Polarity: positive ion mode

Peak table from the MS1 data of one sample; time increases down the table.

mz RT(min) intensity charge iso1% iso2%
469.453 14.46 1.1e1 - - -
113.965 14.47 2.1e1 - - -
531.367 14.47 1.8e1 - - -
495.519 14.47 1.2e1 - - -
113.516 14.47 1.1e1 - - -
464.407 14.48 1.7e1 - - -
647.633 14.48 1.4e1 - - -
623.595 14.48 1.3e1 - - -
575.464 14.49 1.3e1 - - -
523.485 14.50 1.7e1 - - -
553.593 14.50 1.3e1 - - -
644.685 14.52 1.4e1 - - -
595.643 14.52 1.2e1 - - -
588.544 14.53 3.0e1 - - -
616.567 14.53 2.8e1 - - -
145.959 14.54 3.6e1 - - -
101.013 14.54 1.2e1 - - -
143.964 14.54 8.1e1 - - -
139.991 14.54 7.0e1 - - -
101.009 14.54 1.1e1 - - -
478.445 14.55 2.8e1 - - -
113.966 14.55 2.4e1 - - -
142.999 14.55 2.1e1 - - -
678.630 14.55 1.0e1 - - -
224.997 14.56 2.9e1 - - -
538.529 14.57 3.8e1 - - -
509.496 14.57 1.7e1 - - -
443.380 14.57 1.6e1 - - -
186.981 14.58 8.4e1 - - -
536.497 14.58 2.8e1 - - -
495.468 14.58 1.8e1 - - -
494.813 14.58 1.6e1 - - -
504.453 14.59 2.5e1 - - -
532.446 14.59 2.1e1 - - -
456.450 14.59 1.7e1 - - -
483.484 14.60 1.8e1 - - -
454.436 14.60 3.5e1 - - -
284.918 14.61 4.8e1 - - -
534.510 14.61 4.2e1 - - -
145.952 14.61 3.4e1 - - -
542.559 14.61 1.6e1 - - -
690.703 14.61 8.1e0 - - -
482.483 14.62 5.1e1 - - -
142.988 14.62 2.7e1 - - -
524.561 14.62 2.3e1 - - -
443.324 14.63 1.7e1 - - -
600.600 14.65 1.5e1 - - -
224.988 14.66 3.0e1 - - -
526.535 14.66 3.0e1 - - -
478.434 14.66 2.6e1 - - -
520.490 14.67 5.7e1 - - -
505.463 14.67 1.6e1 - - -
578.570 14.68 5.2e1 - - -
546.500 14.68 4.1e1 - - -
498.517 14.68 3.7e1 - - -
605.626 14.68 1.7e1 - - -
274.887 14.68 1.2e1 - - -
429.330 14.69 1.1e1 - - -
139.991 14.70 6.9e1 - - -
520.476 14.70 5.5e1 - - -
144.988 14.70 4.0e1 - - -
143.960 14.71 7.0e1 - - -
141.001 14.71 6.0e1 - - -
580.585 14.72 5.7e1 - - -
622.612 14.72 3.3e1 - - -
572.535 14.72 2.6e1 - - -
648.609 14.72 2.3e1 - - -
606.586 14.73 3.5e1 - - -
553.521 14.73 1.6e1 - - -
542.440 14.73 1.6e1 - - -
384.187 14.74 1.7e1 - - -
438.383 14.74 1.7e1 - - -
608.609 14.75 4.7e1 - - -
125.970 14.75 8.9e0 - - -
540.552 14.76 4.6e1 - - -
592.636 14.76 2.7e1 - - -
456.499 14.76 1.3e1 - - -
145.957 14.76 4.1e1 - - -
520.491 14.77 5.2e1 - - -
556.447 14.77 1.4e1 - - -
141.965 14.78 8.4e1 - - -
522.514 14.78 7.2e1 - - -
525.535 14.78 2.4e1 - - -
112.519 14.79 5.3e1 - - -
554.570 14.79 5.2e1 - - -
101.070 14.79 5.0e1 - - -
593.578 14.79 3.8e1 - - -
551.529 14.79 3.1e1 - - -
650.705 14.79 2.6e1 - - -
512.562 14.80 2.4e1 - - -
640.596 14.80 1.5e1 - - -
512.510 14.81 3.4e1 - - -
154.969 14.81 2.7e1 - - -
625.674 14.81 1.3e1 - - -
491.474 14.81 1.1e1 - - -
516.464 14.81 3.6e1 - - -
594.593 14.83 5.5e1 - - -
497.482 14.83 3.1e1 - - -
659.620 14.83 1.6e1 - - -
488.414 14.83 1.4e1 - - -
